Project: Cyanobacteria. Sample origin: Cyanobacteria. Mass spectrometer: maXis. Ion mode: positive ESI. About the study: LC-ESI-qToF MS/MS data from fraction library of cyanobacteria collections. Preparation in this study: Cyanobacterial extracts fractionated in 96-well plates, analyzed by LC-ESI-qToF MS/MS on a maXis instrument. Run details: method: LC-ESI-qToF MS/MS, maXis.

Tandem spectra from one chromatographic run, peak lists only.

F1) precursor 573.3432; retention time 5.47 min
**Intense (25-100%)** 317.149 319.131 571.333
**Moderate (5-25%)** 319.221 544.319 320.138 279.193 570.341 321.129 318.116 315.127 336.160 189.165 171.020 321.138 201.059 543.307 197.027 570.845 95.087 162.137 163.048 469.184 227.060 313.169 167.037 435.703 157.011

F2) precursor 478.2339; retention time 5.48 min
**Intense (25-100%)** 478.231
**Moderate (5-25%)** 279.192 280.199 219.102 292.070 363.201 140.987 164.069 263.127 429.213 180.017 222.144 167.001
**Faint (0-5%)** 163.068 230.060 325.173 159.077 166.004 475.335 267.155 475.273 476.264

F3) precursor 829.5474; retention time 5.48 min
**Intense (25-100%)** 573.343 574.345
**Moderate (5-25%)** 301.175 575.346 579.354
**Faint (0-5%)** 577.339

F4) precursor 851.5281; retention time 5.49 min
**Intense (25-100%)** 573.343 478.230 301.175 851.526 480.238 574.349
**Moderate (5-25%)** 479.235 595.331 398.265 579.358 399.266 302.180 295.156 591.325 849.496 482.223 847.517 575.341 576.351 849.563 476.218 575.467 595.616 327.985 442.239 594.307 283.105 335.190

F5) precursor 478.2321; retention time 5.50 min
**Intense (25-100%)** 478.232
**Faint (0-5%)** 313.163 279.191 204.059 280.190 187.065 296.114 351.187 462.225 130.066 305.169 277.129 352.190 363.190 110.105 237.077 341.148 176.068 333.211 244.106 341.066 225.109 272.136 336.178 249.113 428.186 295.156 475.338

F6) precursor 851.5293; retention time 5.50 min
**Intense (25-100%)** 478.231 573.345 851.527 574.347 301.177 398.268 480.226
**Moderate (5-25%)** 479.234 481.242 302.182 847.515 399.267 575.337 579.372 846.539 362.318 580.356 262.001 573.403 599.320 578.210 631.083 841.793 309.086 505.232 317.147 321.130 340.197

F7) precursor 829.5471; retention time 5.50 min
**Intense (25-100%)** 573.344 574.344
**Moderate (5-25%)** 301.174 453.268 579.357 575.346
**Faint (0-5%)** 155.014 480.219 398.261 534.282 454.262 256.139 295.161 228.066 554.177 576.350 580.462 427.071 318.769 507.197

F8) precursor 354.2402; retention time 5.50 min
**Intense (25-100%)** 279.193 354.237
**Moderate (5-25%)** 329.137 311.130 146.986 280.198 313.173 279.106 227.087 213.017 202.164 141.095 325.179 331.295 197.027 233.096 147.955 191.066 352.258 100.078 207.176 267.119
**Faint (0-5%)** 324.099 203.048 280.116 281.149 295.152 298.114

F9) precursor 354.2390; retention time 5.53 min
**Intense (25-100%)** 279.194
**Moderate (5-25%)** 329.140 320.264 336.251 135.006 159.009 155.024 354.241 308.251 183.034 177.983 299.091 325.191 352.315 189.162 203.071 304.176 311.131 202.017 144.992 160.096 191.069 277.179 281.213 313.168 124.967 219.117 272.139

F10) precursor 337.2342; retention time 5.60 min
**Intense (25-100%)** 337.234 295.158
**Moderate (5-25%)** 313.165 192.096 206.114 329.140 279.191 137.096 331.179 263.135 321.247 319.709 320.702 143.088 155.084 333.974 133.082 334.214 266.096 299.160 299.956 314.170 315.675 281.138 296.166 310.922 320.210 335.191

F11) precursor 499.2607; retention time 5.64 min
**Intense (25-100%)** 419.267 420.270
**Moderate (5-25%)** 499.259 301.175 497.336 431.134 226.953 430.967 372.181 259.068 340.157 365.146 490.912 419.451 253.825 435.196 461.217 496.103 245.118 279.198 383.221 109.099 313.169 386.172 440.297 461.187 468.654 147.042

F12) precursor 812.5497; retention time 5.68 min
**Intense (25-100%)** 398.266 399.269 437.276
**Moderate (5-25%)** 438.281 301.175 400.271 551.355 222.907 399.202 439.277 407.231 364.215 435.271 211.035 231.139 295.142 299.149 436.475 479.048 685.319 279.167 297.197 558.468 205.109 319.121 403.924 434.187 333.153

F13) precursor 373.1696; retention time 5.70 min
**Intense (25-100%)** 344.258
**Moderate (5-25%)** 138.095 345.260 282.158 344.329 334.153 143.136 181.162 302.256 290.785 164.066 313.161 371.268 121.065 348.169 258.274 353.683 263.137 178.959 187.008 289.108 295.153 136.086 289.142 289.907 331.234 342.245 224.029

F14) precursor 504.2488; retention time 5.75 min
**Intense (25-100%)** 504.248
**Moderate (5-25%)** 502.232 230.056 437.290 446.221 213.026 370.175 443.141 438.292 295.864 186.070 273.197 397.172 171.047 195.059 469.269 249.902 192.094 433.809 427.260 214.029 490.254 215.026 458.247 447.273 210.867 502.180
**Faint (0-5%)** 422.259

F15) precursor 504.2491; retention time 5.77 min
**Intense (25-100%)** 504.247
**Faint (0-5%)** 301.173 313.172 437.274 246.063 502.229 121.062 246.153 166.101 250.922 444.138 384.152 185.037 168.059 251.143 228.101 322.107 175.087 230.056 359.161 369.169 392.849 228.138 436.812 184.102 247.128 422.251 443.195

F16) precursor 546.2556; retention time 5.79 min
**Intense (25-100%)** 546.256
**Moderate (5-25%)** 501.216 544.243 526.226 498.203 418.161 500.212 306.053 320.064 334.081 455.268 499.218 419.163 529.237 544.293 215.099 474.210 272.090 162.033 258.074 328.155 360.793 418.129 453.025 148.071 345.178 378.137 431.119

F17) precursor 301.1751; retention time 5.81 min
**Intense (25-100%)** 301.175
**Moderate (5-25%)** 299.162 144.028 283.104
**Faint (0-5%)** 275.981 212.062 255.073 190.091 299.196 105.066 299.348 270.113 267.256 218.084 298.124 133.105 175.077 259.244 287.165 295.091 101.944 258.111 266.095 116.031 259.068 298.083 135.050 227.135

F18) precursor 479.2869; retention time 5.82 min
**Intense (25-100%)** 450.242 479.282
**Moderate (5-25%)** 451.239 135.083 190.081 244.077 281.136 162.090 173.067 340.153 238.012 396.259 145.064 181.043 249.135 210.034 404.242 185.037 227.045 177.052 267.099 108.039 147.080 209.076 180.052 394.266 397.260 161.058

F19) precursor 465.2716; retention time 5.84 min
**Intense (25-100%)** 465.270
**Moderate (5-25%)** 463.315 398.296 163.127 365.195 342.238 178.081 423.205 234.101 397.282 416.842 285.101 388.208 425.128 187.063 299.168 442.199 220.933 253.185 448.191 179.065 445.070 146.022 204.042 363.167 354.232

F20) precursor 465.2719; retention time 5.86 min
**Intense (25-100%)** 465.270
**Faint (0-5%)** 463.308 436.721 368.883 334.127 293.176 185.062 436.218 461.789 172.080 348.135 130.073 313.180 207.181 412.497 338.159 340.392 363.160 181.999 222.103 273.154 384.289 420.184 460.184 163.144 118.945 279.188 398.264

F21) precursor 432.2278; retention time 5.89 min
**Intense (25-100%)** 432.227
**Faint (0-5%)** 398.271 349.694 133.101 415.320 226.950 429.774 345.238 354.706 138.950 242.068 149.076 236.206 429.225 209.958 354.238 264.229 318.223 189.118 415.357 219.185 400.265 415.921 399.262

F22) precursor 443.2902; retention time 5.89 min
**Intense (25-100%)** 411.264 160.075
**Moderate (5-25%)** 205.096 412.266 443.293 177.102 132.081 158.059 187.085 413.265 383.269 161.081 393.247 440.301 159.093 132.044 69.901 411.321 142.071 441.292 401.189 414.680
**Faint (0-5%)** 169.083 150.086 174.138 128.070 130.062 203.091

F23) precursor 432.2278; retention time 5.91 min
**Intense (25-100%)** 432.230

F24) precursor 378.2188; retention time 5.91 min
**Intense (25-100%)** 344.257 345.262
**Moderate (5-25%)** 121.064 279.196 155.028 378.222 376.293 138.092 299.137 317.911 163.117 184.081 231.115 329.328 111.117 119.085 225.133 295.157 347.268 103.057 234.142 251.128 157.024 173.055 124.119 208.183 213.091 295.817

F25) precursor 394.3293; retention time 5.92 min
**Intense (25-100%)** 394.329
**Moderate (5-25%)** 392.319 317.208 371.952 320.076 259.053 247.017 305.167 352.050 311.120 279.967 351.084 353.071 273.034 292.244
**Faint (0-5%)** 155.072 276.895 298.019 270.926 166.048 297.981 310.127 368.146 371.679 309.210 377.160 377.276 247.173

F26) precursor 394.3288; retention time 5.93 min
**Intense (25-100%)** 394.330
**Moderate (5-25%)** 392.312
**Faint (0-5%)** 351.039 377.155 295.179 226.162 274.895 362.236 206.798 364.315 391.818 235.130 279.212 392.223 318.902 323.228 275.893 298.834 360.719 362.013 199.030 377.918 136.917 361.228 370.798 120.053 231.025 363.187

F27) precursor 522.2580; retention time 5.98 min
**Intense (25-100%)** 522.258
**Moderate (5-25%)** 520.242 321.262 446.168 419.196 236.193 443.152 222.067 301.171 377.136 498.989 230.937 480.072 443.389 510.017 437.296 191.141 428.875 399.275 413.178 226.033 461.260 468.163 182.126 279.186 413.263 176.037 330.254

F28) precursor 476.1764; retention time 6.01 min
**Intense (25-100%)** 476.176
**Moderate (5-25%)** 406.269 330.116 405.262 348.100 172.059
**Faint (0-5%)** 426.711 222.083 451.993 149.074 235.130 406.052 324.033 392.105 474.145 236.003 399.144 320.218 462.291 371.189 445.215 178.055 363.138 248.138 251.087 263.142 212.107 368.884

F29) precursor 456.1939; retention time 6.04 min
**Intense (25-100%)** 424.168 200.976 422.168 198.974 423.175 425.172 454.197
**Moderate (5-25%)** 426.174 454.277 312.060 218.005 164.151 252.101 453.274 424.005 215.998 170.039 190.168 109.102 243.974 291.132 187.001 223.160 406.152 121.056 201.974 367.104 120.057

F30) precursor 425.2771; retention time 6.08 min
**Intense (25-100%)** 425.279
**Moderate (5-25%)** 423.228 404.021 304.169 317.655 181.085 295.163 133.103 295.139 154.069 183.061 186.073 335.147
**Faint (0-5%)** 220.921 400.372 142.048 177.074 349.228 381.901 382.839 203.068 375.954 421.757 243.913 327.917 341.855 135.046 395.857

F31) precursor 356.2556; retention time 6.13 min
**Intense (25-100%)** 356.256
**Moderate (5-25%)** 279.194 178.906 354.272 280.194 259.944 258.270 281.133
**Faint (0-5%)** 242.920 353.274 287.162 140.147 343.015 265.256 321.858 314.961 320.257 225.210 230.115 281.207 306.931 353.309 79.027 120.027 240.920 250.019 332.195 225.184

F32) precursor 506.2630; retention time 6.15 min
**Intense (25-100%)** 506.265 504.247
**Moderate (5-25%)** 209.091 363.166 370.218 464.793 140.140 203.185 437.150 249.157 388.891 302.173 250.113 252.024 335.231 193.087 265.087 436.863 292.262 438.870 199.089 273.132 291.200 433.044 436.268 282.898 344.237 357.166

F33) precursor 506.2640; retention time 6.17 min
**Intense (25-100%)** 506.265
**Moderate (5-25%)** 504.248
**Faint (0-5%)** 438.854 370.169 177.127 408.257 457.309 503.458 253.154 193.086 400.847 464.176 439.150 207.139 360.888 453.123 341.065 189.108 486.267 207.096 470.276 437.148 447.207 143.086 416.157 440.791 443.821 460.260

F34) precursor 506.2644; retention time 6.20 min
**Intense (25-100%)** 506.264
**Moderate (5-25%)** 504.247
**Faint (0-5%)** 301.178 317.854 458.306 280.916 450.859 406.702 304.909 301.139 414.137 159.092 371.195 490.172 242.963 419.284 478.285 307.221 391.235 451.548 174.067 424.841 462.838 252.075 255.114 264.854 500.884 503.288

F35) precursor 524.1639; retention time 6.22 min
**Intense (25-100%)** 524.161
**Moderate (5-25%)** 522.231 521.246 244.121 392.109 269.094 196.996 437.203 144.037 275.062 441.136 448.111 301.173 387.040 248.159 247.135 250.091 521.933 332.161 453.287 505.303 136.077 412.853
**Faint (0-5%)** 522.588

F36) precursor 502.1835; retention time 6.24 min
**Intense (25-100%)** 470.153 246.961 471.157
**Moderate (5-25%)** 120.056 197.972 137.096 154.977 360.048 263.991 119.084 161.102 313.169 154.042 227.954 303.197 151.150 208.010 226.943 499.108 95.084 125.123 471.224 380.171 410.261 185.010 261.978 356.830 387.318

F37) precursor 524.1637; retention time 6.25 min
**Intense (25-100%)** 524.163
**Faint (0-5%)** 170.156 522.242 521.240 140.076 141.058 274.848 113.061 298.152 301.138 174.057 244.103 392.116 521.295 187.090 268.073 400.122 255.073 205.115 234.135 503.243 460.836 155.029 214.085 509.338 522.320 240.093 245.077

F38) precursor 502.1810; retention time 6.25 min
**Intense (25-100%)** 470.155 246.961
**Moderate (5-25%)** 471.162 263.984 502.179 392.262 247.963 500.341 223.104 163.068 405.931 201.045 362.875 422.207 397.240 120.055 91.049 221.110 331.270 244.057 324.144 428.141 438.837 470.213 471.277 478.111 320.980 165.162

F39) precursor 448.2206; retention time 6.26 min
**Intense (25-100%)** 448.222
**Moderate (5-25%)** 402.941 293.122 371.115 137.908 189.159 387.119 360.668 269.898 355.197 397.363 399.218 446.378
**Faint (0-5%)** 177.116 249.110 302.176 134.097 174.122 446.205

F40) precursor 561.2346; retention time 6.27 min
**Intense (25-100%)** 561.233
**Moderate (5-25%)** 205.122 359.183 245.116
**Faint (0-5%)** 339.105 206.132 558.304 207.130 305.177 288.921 225.034 323.188 559.367 479.134 542.250 142.081 157.103 559.284 361.194 516.157 253.138 374.073 558.271 231.133 287.165 426.932 520.235 293.204

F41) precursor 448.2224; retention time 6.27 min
**Intense (25-100%)** 448.222
**Moderate (5-25%)** 191.083 397.379
**Faint (0-5%)** 212.066 299.057 249.179 182.795 135.069 327.265 294.869 313.275 319.175 430.847 267.269 245.065 263.124 419.227 405.302 383.152 257.121 371.188 181.996 299.894 376.155

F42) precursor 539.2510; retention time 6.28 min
**Intense (25-100%)** 205.121
**Moderate (5-25%)** 206.129 159.082 163.078 172.090 187.109 188.110 390.187
**Faint (0-5%)** 487.329 105.073 148.047 147.087 161.089 262.172 507.283 537.243 121.060 508.395 502.319 132.055 207.127 428.879 489.502 144.058 131.088 331.183 429.258 393.114

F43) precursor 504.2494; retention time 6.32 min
**Intense (25-100%)** 504.249
**Faint (0-5%)** 470.163 444.230 200.107 437.154 471.167 173.013 447.229 148.073 445.219 121.060 200.028 429.501 203.048 334.160 308.852 409.257 490.330 193.116 336.160 365.100 231.093 263.127 443.292 475.243 230.060 427.910 381.111

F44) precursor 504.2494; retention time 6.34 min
**Intense (25-100%)** 504.249
**Faint (0-5%)** 444.226 446.224 148.075 445.241 131.047 120.078 290.213 502.237 454.012

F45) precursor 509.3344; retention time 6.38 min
**Intense (25-100%)** 507.327
**Moderate (5-25%)** 506.249 507.249 509.330 381.185 256.136 295.159 148.076 496.949 446.240 199.094 421.211 182.149 338.935 233.055 393.891
**Faint (0-5%)** 239.091 141.166 182.098 339.225 301.080 362.117 388.263 243.121 111.039 232.059 295.197 237.117

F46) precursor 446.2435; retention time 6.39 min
**Intense (25-100%)** 446.244
**Faint (0-5%)** 385.038 342.043 361.141 370.896 359.668 213.090 413.861 205.147 188.093 317.173 411.250 214.921 388.448 278.961 319.171 412.688 421.492 334.275 360.657 215.137 380.269 264.935 346.278 388.220 424.833 442.656 209.088

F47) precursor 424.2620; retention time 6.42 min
**Intense (25-100%)** 392.235 169.041 394.231 168.056 171.037
**Moderate (5-25%)** 393.237 424.261 170.051 395.233 186.066 106.073 282.121 172.049
**Faint (0-5%)** 133.063 177.087 288.921 133.104 362.704 284.122 59.059 190.168 336.744 118.070 188.062 209.122 356.261 103.057 123.123

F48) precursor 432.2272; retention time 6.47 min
**Intense (25-100%)** 432.225
**Moderate (5-25%)** 351.187 430.232 356.928 429.192 365.154 388.028 226.952 399.274 429.315 351.220 392.210 376.371 268.050 234.142 423.181 414.331 159.095 322.819 366.959 285.095 360.279 384.269 175.103 411.249
**Faint (0-5%)** 399.244 364.289

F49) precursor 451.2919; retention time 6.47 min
**Intense (25-100%)** 448.240 449.242
**Moderate (5-25%)** 451.288 201.020
**Faint (0-5%)** 287.131 257.089 343.247 331.125 254.838 374.901 384.929 406.898 372.877 390.159 228.063 347.419 274.261 428.652 132.951 159.080 301.160

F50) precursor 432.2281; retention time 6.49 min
**Intense (25-100%)** 432.227
**Faint (0-5%)** 226.951 429.328 367.139 289.125 385.215 414.968 206.114 310.281 202.043 382.267 399.143 401.042 402.111 204.085 365.291 355.277 398.277 159.967 191.141 336.822 370.276 215.103 233.074 429.383 183.989 384.239 390.817

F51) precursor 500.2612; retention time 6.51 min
**Intense (25-100%)** 500.264
**Moderate (5-25%)** 466.239 467.239 165.006 206.186 370.246 378.219 389.151 468.235 164.069 226.949 471.148 182.034 332.148 498.267 202.037 146.057 49.917 249.104 421.235 154.062 207.067 185.015 426.237 180.119 389.850 200.101 372.243
